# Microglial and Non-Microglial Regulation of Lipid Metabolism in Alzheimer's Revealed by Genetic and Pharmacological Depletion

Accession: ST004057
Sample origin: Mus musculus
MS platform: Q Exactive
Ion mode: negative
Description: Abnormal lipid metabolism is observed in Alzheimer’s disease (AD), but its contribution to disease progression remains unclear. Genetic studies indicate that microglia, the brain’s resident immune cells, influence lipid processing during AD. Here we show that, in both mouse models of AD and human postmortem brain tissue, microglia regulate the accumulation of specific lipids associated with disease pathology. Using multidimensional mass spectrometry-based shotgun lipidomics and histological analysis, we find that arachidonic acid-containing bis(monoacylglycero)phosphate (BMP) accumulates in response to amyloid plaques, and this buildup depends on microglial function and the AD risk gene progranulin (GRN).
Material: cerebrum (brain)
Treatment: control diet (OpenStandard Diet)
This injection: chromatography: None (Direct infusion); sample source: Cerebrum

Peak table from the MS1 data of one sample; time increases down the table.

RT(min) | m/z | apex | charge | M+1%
3.44 | 662.431 | 9.6e3 | - | -
3.44 | 924.930 | 8.8e3 | - | -
3.44 | 563.333 | 8.7e3 | - | -
3.44 | 863.430 | 7.2e3 | - | -
3.45 | 811.543 | 1.3e4 | - | -
3.47 | 651.384 | 9.2e3 | - | -
3.47 | 992.416 | 8.0e3 | - | -
3.47 | 756.419 | 7.9e3 | - | -
3.47 | 807.547 | 7.8e3 | - | -
3.48 | 640.946 | 2.0e4 | - | -
3.48 | 552.973 | 1.9e4 | - | -
3.48 | 584.962 | 1.7e4 | - | -
3.48 | 984.935 | 1.6e4 | - | -
3.48 | 588.953 | 1.4e4 | - | -
3.48 | 969.944 | 1.2e4 | - | -
3.48 | 766.311 | 1.0e4 | - | -
3.48 | 749.993 | 1.0e4 | - | -
3.48 | 742.421 | 9.5e3 | - | -
3.48 | 660.551 | 8.6e3 | - | -
3.48 | 629.278 | 6.9e3 | - | -
3.48 | 978.921 | 6.9e3 | - | -
3.48 | 760.484 | 6.5e3 | - | -
3.48 | 893.931 | 6.2e3 | - | -
3.49 | 825.544 | 9.0e3 | - | -
3.50 | 872.839 | 6.7e3 | - | -
3.51 | 623.350 | 8.5e3 | - | -
3.51 | 789.524 | 8.3e3 | - | -
3.51 | 943.421 | 7.5e3 | - | -
3.51 | 679.504 | 9.6e3 | - | -
3.51 | 579.257 | 9.3e3 | - | -
3.53 | 959.921 | 1.1e4 | - | -
3.53 | 723.495 | 7.9e3 | - | -
3.53 | 817.932 | 6.9e3 | - | -
3.54 | 784.950 | 2.0e4 | - | -
3.54 | 574.955 | 1.4e4 | 1 | 54
3.54 | 796.985 | 1.3e4 | - | -
3.54 | 936.838 | 1.2e4 | - | -
3.54 | 761.993 | 1.1e4 | - | -
3.54 | 740.939 | 1.1e4 | - | -
3.54 | 840.932 | 1.1e4 | - | -
3.54 | 797.437 | 1.1e4 | - | -
3.54 | 596.999 | 1.1e4 | - | -
3.54 | 792.952 | 1.1e4 | - | -
3.54 | 595.231 | 1.0e4 | - | -
3.54 | 691.455 | 1.0e4 | - | -
3.54 | 560.959 | 9.8e3 | - | -
3.54 | 570.963 | 9.6e3 | - | -
3.54 | 736.948 | 9.4e3 | - | -
3.54 | 696.992 | 9.0e3 | - | -
3.54 | 734.487 | 8.9e3 | - | -
3.54 | 840.563 | 8.8e3 | - | -
3.54 | 605.227 | 8.8e3 | - | -
3.54 | 615.193 | 8.7e3 | - | -
3.54 | 824.958 | 8.6e3 | - | -
3.54 | 713.270 | 8.5e3 | - | -
3.54 | 813.541 | 8.5e3 | - | -
3.54 | 893.443 | 8.5e3 | - | -
3.54 | 551.246 | 8.1e3 | - | -
3.54 | 695.359 | 8.0e3 | - | -
3.54 | 767.562 | 7.9e3 | - | -
3.54 | 704.958 | 7.7e3 | - | -
3.54 | 942.420 | 6.9e3 | - | -
3.55 | 757.382 | 6.8e3 | - | -
3.55 | 556.302 | 6.3e3 | - | -
3.56 | 713.371 | 7.4e3 | - | -
3.57 | 566.951 | 7.0e3 | - | -
3.57 | 650.941 | 6.7e3 | - | -
3.58 | 688.947 | 8.6e3 | - | -
3.59 | 761.491 | 1.3e4 | - | -
3.59 | 739.001 | 1.1e4 | - | -
3.59 | 766.513 | 7.8e3 | - | -
3.59 | 817.932 | 7.7e3 | - | -
3.60 | 767.935 | 6.7e3 | - | -
3.60 | 651.384 | 5.6e3 | - | -
3.61 | 607.359 | 8.8e3 | - | -
3.61 | 957.920 | 6.4e3 | - | -
3.61 | 604.964 | 6.3e3 | - | -
3.62 | 986.914 | 1.6e4 | - | -
3.62 | 884.942 | 1.6e4 | - | -
3.62 | 685.500 | 9.1e3 | - | -
3.62 | 627.281 | 7.5e3 | - | -
3.62 | 620.944 | 6.6e3 | - | -
3.63 | 603.321 | 1.0e4 | - | -
3.63 | 750.498 | 1.0e4 | - | -
3.63 | 858.944 | 7.1e3 | - | -
3.63 | 786.391 | 7.1e3 | - | -
3.63 | 863.430 | 5.7e3 | - | -
3.64 | 726.426 | 1.4e4 | - | -
3.64 | 770.933 | 6.1e3 | - | -
3.64 | 756.588 | 5.9e3 | - | -
3.64 | 699.494 | 5.7e3 | - | -
3.65 | 977.929 | 8.9e3 | - | -
3.65 | 681.441 | 6.7e3 | - | -
3.65 | 810.436 | 6.0e3 | - | -
3.65 | 973.833 | 5.4e3 | - | -
3.67 | 833.514 | 8.6e3 | - | -
3.67 | 749.492 | 7.1e3 | - | -
3.68 | 837.620 | 7.6e3 | - | -
3.68 | 602.507 | 6.6e3 | - | -
3.68 | 759.433 | 6.2e3 | - | -
